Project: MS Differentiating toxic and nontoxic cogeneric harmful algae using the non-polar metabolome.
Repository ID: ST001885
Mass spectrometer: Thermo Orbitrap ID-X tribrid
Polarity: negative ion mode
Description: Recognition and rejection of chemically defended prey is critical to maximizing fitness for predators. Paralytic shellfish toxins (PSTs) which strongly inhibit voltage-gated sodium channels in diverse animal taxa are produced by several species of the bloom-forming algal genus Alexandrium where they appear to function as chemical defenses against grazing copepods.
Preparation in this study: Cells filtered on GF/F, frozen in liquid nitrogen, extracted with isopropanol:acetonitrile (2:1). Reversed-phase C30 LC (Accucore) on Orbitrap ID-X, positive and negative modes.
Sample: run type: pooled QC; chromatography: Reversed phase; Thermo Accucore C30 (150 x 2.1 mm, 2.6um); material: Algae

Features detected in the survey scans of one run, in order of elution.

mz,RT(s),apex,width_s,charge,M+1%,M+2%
507.443,224,3.1e5,6,1,39,-
647.537,224,1.9e5,5,1,46,-
1009.611,224,1.7e5,4,1,47,-
355.019,224,1.6e5,14,-,-,-
830.496,224,1.4e5,7,-,-,-
794.506,225,5.5e5,4,1,23,-
789.516,225,2.5e5,4,1,58,-
715.500,225,2.1e5,5,1,59,-
649.577,225,2.1e5,9,1,49,-
815.532,225,1.8e5,4,1,36,83
902.637,225,1.8e5,8,-,-,-
635.453,226,5.6e5,4,1,34,-
688.516,226,3.1e5,4,1,40,-
963.549,226,3.1e5,5,1,84,28
439.416,226,2.9e5,11,-,-,-
693.471,226,2.0e5,4,1,48,-
906.632,226,2.0e5,2,1,56,-
687.475,226,1.9e5,6,1,46,-
670.482,226,1.7e5,2,-,-,-
887.514,226,1.6e5,4,1,65,-
341.004,226,1.3e5,16,-,-,-
882.611,226,1.2e5,3,-,-,-
495.443,226,1.2e5,11,-,-,-
1139.621,226,1.2e5,2,-,-,-
748.498,226,3.9e5,3,1,41,-
1027.583,226,3.6e5,2,1,51,-
655.458,226,3.3e5,2,-,-,-
698.468,226,3.3e5,2,-,-,-
607.567,226,2.9e5,4,1,45,-
649.468,226,2.7e5,3,-,-,-
630.474,226,2.4e5,3,-,-,-
634.505,226,2.3e5,2,-,-,-
1043.561,226,2.0e5,4,1,85,-
709.526,226,1.7e5,5,1,39,-
453.432,226,1.7e5,3,-,-,-
776.545,226,1.2e5,3,-,-,-
337.029,226,1.2e5,6,-,-,-
916.535,227,5.2e5,3,-,-,-
905.544,227,3.4e5,4,1,69,17
765.516,227,2.6e5,4,1,35,-
609.521,227,1.3e5,9,-,-,-
830.535,227,1.2e5,3,-,-,-
1760.197,227,2.4e5,3,1,57,-
1455.056,227,1.9e5,3,1,104,40
912.582,228,7.6e5,10,-,-,-
1897.245,228,1.4e5,3,1,83,-
784.557,228,1.5e5,8,-,-,-
784.574,230,3.0e5,3,1,51,33
837.652,230,1.5e5,6,-,-,-
802.561,230,1.3e5,8,-,-,-
879.595,231,7.5e5,9,1,57,20
851.623,231,1.5e5,6,-,-,-
921.539,231,1.4e5,3,-,-,-
716.487,231,2.3e5,4,-,-,-
1519.089,231,1.8e5,5,1,98,75
173.436,231,1.6e5,19,-,-,-
847.532,232,2.2e5,5,-,-,-
1607.172,232,5.5e5,7,1,101,52
784.574,232,2.3e5,3,1,47,-
1544.161,232,1.8e5,4,1,127,69
913.586,233,5.1e5,9,1,28,-
784.561,233,1.6e5,4,-,-,-
746.543,233,1.3e5,8,-,-,-
846.529,233,3.1e5,6,-,-,-
776.517,233,1.3e5,5,-,-,-
688.516,234,5.0e5,4,1,50,-
1365.950,234,2.8e5,2,-,-,-
591.416,234,1.6e5,3,-,-,-
649.468,234,1.5e5,5,1,52,-
727.516,234,1.2e5,3,-,-,-
972.627,234,6.3e5,4,1,51,19
585.328,234,5.0e5,4,1,16,18
671.510,234,4.9e5,7,-,-,-
1366.953,234,4.4e5,3,1,38,-
1543.085,234,3.1e5,3,1,106,62
521.459,234,2.1e5,4,1,29,-
551.506,234,1.9e5,4,1,37,-
935.555,234,1.7e5,4,1,53,-
631.334,234,1.7e5,4,-,-,-
621.546,234,1.7e5,12,-,-,-
825.531,234,1.3e5,8,-,-,-
770.579,234,1.2e5,5,-,-,-
748.484,235,4.8e5,3,-,-,-
772.558,235,4.7e5,4,1,51,-
1043.561,235,4.4e5,3,1,90,19
623.562,235,3.9e5,4,1,34,-
635.562,235,2.8e5,11,-,-,-
481.427,235,2.5e5,6,1,30,-
700.477,235,2.1e5,2,-,-,-
679.588,235,1.7e5,4,-,-,-
439.416,235,1.3e5,6,-,-,-
639.495,235,1.3e5,4,-,-,-
819.451,235,1.2e5,4,1,63,-
1092.568,235,1.2e5,3,-,-,-
550.449,236,6.3e5,3,1,42,-
586.484,236,3.6e5,3,-,-,-
861.517,236,2.6e5,3,1,67,-
811.475,236,2.2e5,4,1,45,18
736.493,236,1.4e5,4,1,45,-
875.562,236,1.4e5,4,1,56,-
1403.965,236,1.4e5,2,-,-,-
670.453,236,1.2e5,9,-,-,-
453.432,236,1.2e5,3,-,-,-
762.529,236,5.5e5,7,1,51,-
1013.514,236,5.1e5,6,1,81,-
697.501,236,5.0e5,6,1,52,-
1615.129,236,2.5e5,3,1,115,-
622.460,236,2.2e5,3,1,40,-
672.514,236,1.9e5,6,1,24,-
638.500,236,1.7e5,3,-,-,-
1624.113,236,1.2e5,3,-,-,-
1560.027,237,3.2e5,3,1,87,57
977.601,237,2.4e5,6,1,66,-
1433.001,237,2.4e5,3,1,111,49
1123.665,237,2.0e5,4,-,-,-
674.476,237,1.6e5,6,-,-,-
862.627,237,2.4e5,3,1,43,-
1632.071,238,7.3e5,3,1,120,66
996.657,238,3.5e5,5,1,78,37
851.508,238,3.2e5,3,1,49,26
669.450,238,2.6e5,11,-,-,-
1780.145,238,2.0e5,3,1,80,56
871.558,238,1.6e5,4,1,73,-
929.525,238,1.5e5,3,-,-,-
715.498,238,1.4e5,2,-,-,-
1077.599,238,1.3e5,3,1,45,-
1654.055,238,1.3e5,4,1,110,-
1459.018,238,1.2e5,2,-,-,-
963.604,238,1.2e5,14,-,-,-
883.519,238,7.7e5,6,1,60,18
745.541,238,2.3e5,5,-,-,-
597.452,238,1.9e5,4,1,46,-
850.561,238,1.8e5,4,1,61,-
1040.901,239,2.5e5,3,1,70,-
231.932,239,2.4e5,6,-,-,-
876.576,239,2.2e5,4,1,61,-
1066.917,239,1.9e5,5,1,60,-
1567.093,239,1.8e5,3,1,129,66
915.457,239,1.8e5,3,-,-,-
697.526,239,1.6e5,4,-,-,-
786.529,239,1.6e5,5,1,50,46
849.517,239,1.4e5,4,-,-,-
951.506,239,1.3e5,3,-,-,-
1239.972,239,3.4e5,4,1,101,46
772.513,239,2.4e5,6,1,46,-
651.484,239,1.7e5,4,-,-,-
771.518,239,1.7e5,3,-,-,-
864.546,239,1.6e5,3,1,55,-
717.495,240,7.4e5,5,1,52,-
909.580,240,6.9e5,4,1,44,14
501.396,240,6.4e5,4,1,47,-
883.848,240,3.0e5,3,1,56,40
712.492,240,2.8e5,4,1,54,-
985.519,240,2.5e5,5,1,72,-
383.353,240,2.4e5,4,-,-,-
784.574,240,1.9e5,4,-,-,-
790.561,240,1.9e5,4,1,67,-
565.520,240,1.7e5,10,1,58,-
1105.914,240,1.3e5,3,1,96,-
981.487,241,7.9e5,4,1,71,-
725.481,241,4.0e5,4,1,46,-
911.482,241,3.2e5,4,1,65,-
715.500,241,3.1e5,4,1,64,-
1054.917,241,2.9e5,4,1,72,-
486.428,241,1.8e5,4,-,-,-
1001.565,241,1.4e5,9,1,81,-
624.540,241,1.3e5,4,-,-,-
577.520,241,1.2e5,12,-,-,-
949.570,241,5.2e5,3,1,64,31
648.453,241,3.2e5,4,-,-,-
835.569,241,3.1e5,6,1,53,-
1173.713,241,3.1e5,4,1,100,28
537.426,241,2.5e5,4,-,-,-
912.582,241,2.4e5,6,1,60,-
623.536,241,1.8e5,4,-,-,-
700.492,241,1.7e5,5,-,-,-
679.526,241,1.2e5,10,-,-,-
699.465,242,3.6e5,4,1,46,-
971.554,242,3.5e5,3,1,56,-
850.536,242,2.3e5,4,1,47,-
705.542,242,1.5e5,4,1,51,-
705.531,242,1.5e5,8,-,-,-
159.975,242,1.5e5,5,-,-,-
551.542,242,1.4e5,13,-,-,-
605.551,242,1.3e5,6,-,-,-
547.511,242,1.2e5,5,-,-,-
735.615,242,1.2e5,6,-,-,-
1025.254,242,7.2e5,3,1,65,42
1080.933,242,5.6e5,3,1,68,-
889.577,242,4.0e5,4,1,62,-
1041.545,242,4.0e5,9,-,-,-
655.515,242,3.5e5,4,-,-,-
293.176,242,2.2e5,9,-,-,-
465.432,242,2.0e5,5,-,-,-
564.463,242,1.5e5,4,-,-,-
970.527,242,1.4e5,4,-,-,-
761.498,242,1.4e5,3,-,-,-
816.576,243,4.8e5,4,1,39,-
1003.583,243,1.2e5,4,-,-,-
669.496,243,1.2e5,3,-,-,-
969.524,243,1.4e5,4,-,-,-
204.989,243,1.3e5,23,-,-,-
876.551,244,2.6e5,6,1,47,-
1684.113,244,1.6e5,3,1,106,-
798.573,244,3.9e5,5,1,71,-
1616.112,244,2.2e5,4,1,122,-
1451.016,244,1.3e5,4,1,90,-
1221.783,244,1.2e5,3,-,-,-
1593.112,245,2.9e5,4,1,127,59
797.516,246,3.3e5,4,-,-,-
1610.018,246,1.6e5,4,1,89,-
621.582,246,4.1e5,8,-,-,-
653.511,246,3.9e5,5,1,41,-
586.483,246,3.8e5,2,1,58,-
902.567,246,3.7e5,5,1,55,22
675.484,246,3.5e5,4,1,39,-
1015.530,246,3.3e5,3,1,69,-
1042.548,246,3.2e5,9,-,-,-
745.526,246,2.8e5,5,1,58,-
521.459,246,2.5e5,6,1,46,-
651.593,246,2.5e5,9,-,-,-
1155.930,246,1.5e5,3,1,88,-
925.621,246,1.4e5,3,-,-,-
1048.505,246,1.2e5,5,-,-,-
619.567,247,6.8e5,7,1,42,-
971.503,247,5.1e5,4,1,65,28
714.531,247,4.4e5,4,1,55,-
637.577,247,3.6e5,18,1,53,-
734.505,247,3.3e5,2,1,25,-
873.538,247,2.4e5,6,1,62,-
1531.088,247,1.8e5,3,1,75,-
201.802,247,1.7e5,5,-,-,-
703.625,247,1.5e5,6,-,-,-
847.604,247,1.5e5,4,-,-,-
882.559,247,1.3e5,4,1,54,-
1381.006,247,1.3e5,3,-,-,-
661.468,247,1.2e5,3,-,-,-
162.839,247,1.2e5,4,-,-,-
495.454,247,5.8e5,4,1,34,-
607.567,247,4.5e5,26,1,43,-
1417.982,247,4.3e5,3,1,79,52
649.577,247,2.6e5,5,1,44,-
760.521,247,1.9e5,3,-,-,-
637.541,247,1.7e5,6,-,-,-
516.428,247,1.7e5,4,-,-,-
929.490,247,1.4e5,7,-,-,-
551.469,247,1.3e5,4,-,-,-
869.558,247,1.3e5,2,-,-,-
1101.516,247,1.3e5,4,1,93,-
153.868,247,1.2e5,4,-,-,-
586.484,248,5.7e5,3,1,39,-
991.581,248,2.2e5,6,1,64,-
693.604,248,1.9e5,6,-,-,-
827.547,248,1.4e5,4,-,-,-
664.597,248,1.3e5,8,-,-,-
513.020,248,1.2e5,15,-,-,-
751.496,248,2.2e5,4,1,53,-
172.830,248,1.5e5,4,-,-,-
1034.525,249,6.6e5,4,1,88,22
759.518,249,4.3e5,7,-,-,-
1571.055,249,3.9e5,3,1,90,62
721.461,249,3.4e5,4,1,53,-
622.460,249,2.2e5,6,-,-,-
890.552,249,2.0e5,4,-,-,-
887.518,249,2.0e5,5,1,64,-
702.531,249,1.8e5,5,-,-,-
170.833,249,1.6e5,4,-,-,-
168.836,249,1.6e5,4,-,-,-
623.598,249,1.2e5,4,-,-,-
1060.595,249,1.2e5,4,-,-,-
858.610,249,3.8e5,4,1,52,19
812.509,249,3.0e5,4,1,65,-
845.467,249,2.5e5,6,1,62,-
776.532,249,2.1e5,3,-,-,-
1597.070,249,1.8e5,3,1,82,65
909.527,249,1.6e5,3,-,-,-
890.525,250,5.2e5,5,1,44,24
825.546,250,3.9e5,4,1,14,-
845.545,250,3.6e5,4,1,57,-
762.508,250,2.0e5,5,1,48,-
889.549,250,3.3e5,5,-,-,-
936.515,250,1.8e5,4,1,75,-
825.494,251,3.0e5,4,1,70,-
797.558,251,1.6e5,4,1,41,-
291.008,251,1.4e5,18,-,-,-
847.558,252,5.2e5,5,1,41,19
779.504,252,5.2e5,4,1,50,-
701.488,252,3.2e5,5,-,-,-
870.610,252,3.5e5,4,1,58,-
764.568,252,1.8e5,4,-,-,-
838.569,253,5.0e5,5,1,58,16
870.592,253,2.6e5,4,1,55,-
800.545,253,2.6e5,3,1,44,35
961.611,253,2.1e5,6,1,64,-
861.560,253,1.9e5,7,1,33,-
662.476,253,1.7e5,4,-,-,-
734.467,253,3.1e5,4,1,43,-
758.519,253,1.4e5,4,-,-,-
813.490,253,1.4e5,3,-,-,-
804.509,253,1.2e5,3,-,-,-
610.460,254,5.7e5,4,1,34,27
878.561,254,4.4e5,4,1,42,12
299.099,254,4.3e5,23,-,-,-
724.573,254,4.2e5,5,1,35,-
700.484,254,2.7e5,4,-,-,-
345.104,254,2.4e5,18,-,-,-
908.611,254,1.7e5,7,1,61,-
963.586,254,1.5e5,6,1,80,-
574.484,254,6.9e5,4,1,40,-
727.516,254,3.5e5,4,1,50,-
767.532,254,2.0e5,6,1,47,-
622.586,254,1.5e5,7,-,-,-
779.604,254,1.4e5,4,-,-,-
657.473,254,1.4e5,3,-,-,-
593.515,254,1.3e5,10,-,-,-
832.616,255,7.9e5,4,1,50,17
527.412,255,4.8e5,7,1,46,-
623.536,255,4.3e5,6,1,41,-
535.474,255,3.8e5,7,1,34,-
917.544,255,3.3e5,4,1,52,-
1015.529,255,3.0e5,4,1,78,-
945.577,255,2.8e5,4,1,68,-
495.454,255,2.7e5,4,1,34,-
701.500,255,2.4e5,13,-,-,-
969.523,255,2.0e5,4,1,72,-
761.517,255,1.3e5,5,-,-,-
652.596,255,1.2e5,9,-,-,-
697.460,255,5.9e5,4,1,49,34
1029.596,255,5.7e5,5,1,68,22
465.432,255,2.2e5,4,-,-,-
846.610,255,2.0e5,4,1,53,-
551.533,255,1.5e5,7,-,-,-
631.458,255,1.4e5,4,-,-,-
758.579,255,1.4e5,7,-,-,-
248.961,255,1.2e5,4,-,-,-
787.514,256,7.9e5,4,-,-,-
563.540,256,7.5e5,4,1,44,-
1369.981,256,5.8e5,3,1,102,64
495.443,256,3.3e5,8,1,38,-
911.520,256,2.7e5,4,1,66,-
999.534,256,2.2e5,6,1,93,-
789.511,256,1.8e5,4,1,75,-
1397.973,256,1.7e5,5,1,108,-
637.479,256,1.5e5,12,-,-,-
711.484,256,1.4e5,5,1,53,-
967.508,256,1.4e5,6,1,58,-
828.621,256,1.3e5,5,-,-,-
933.517,256,1.2e5,4,-,-,-
857.594,256,1.2e5,8,-,-,-
821.467,257,4.9e5,6,1,47,-
1057.576,257,4.5e5,5,1,66,23
674.468,257,3.5e5,6,-,-,-
565.556,257,2.2e5,7,1,43,-
819.484,257,2.1e5,4,1,64,-
760.522,257,1.7e5,5,-,-,-
1550.088,257,1.4e5,3,1,103,-
749.630,257,1.3e5,29,-,-,-
1041.545,257,8.0e5,4,1,76,-
600.499,257,3.6e5,7,1,44,-
714.493,257,3.6e5,4,1,36,-
949.620,257,2.6e5,5,1,81,-
922.552,257,1.6e5,4,1,53,-
806.542,258,6.1e5,4,1,45,15
1287.733,258,4.6e5,6,1,81,30
383.353,258,3.0e5,12,-,-,-
633.582,258,2.5e5,10,1,42,-
760.482,258,1.6e5,7,1,51,-
1065.635,258,1.4e5,5,1,83,-
844.535,258,1.3e5,4,-,-,-
529.427,258,4.1e5,8,-,-,-
1423.053,258,2.3e5,4,1,95,63
1333.000,258,2.0e5,3,1,93,41
689.645,258,1.2e5,22,-,-,-
636.476,259,2.8e5,6,-,-,-
1480.074,259,1.4e5,3,-,-,-
927.636,259,1.2e5,5,1,73,-
195.811,259,8.1e5,3,-,-,-
199.805,259,4.6e5,3,-,-,-
1342.025,260,3.1e5,3,1,95,47
1272.017,260,2.5e5,3,1,105,50
153.868,260,1.3e5,3,-,-,-
1364.008,260,1.2e5,3,-,-,-
714.508,260,4.8e5,5,1,40,-
823.558,260,3.0e5,4,-,-,-
806.484,260,2.6e5,7,1,48,-
467.448,260,2.2e5,9,1,35,-
830.592,260,2.0e5,6,-,-,-
890.567,260,1.5e5,4,-,-,-
699.517,260,1.3e5,4,-,-,-
651.558,260,1.2e5,9,-,-,-
172.832,260,1.2e5,5,-,-,-
1383.016,261,6.3e5,4,1,94,45
679.490,261,5.7e5,4,1,44,-
632.456,261,3.4e5,4,1,50,-
481.463,261,3.1e5,7,-,-,-
521.470,261,2.2e5,8,-,-,-
530.431,261,1.8e5,6,-,-,-
170.833,262,4.1e5,6,-,-,-
877.512,262,2.2e5,3,1,41,-
172.830,262,2.0e5,6,-,-,-
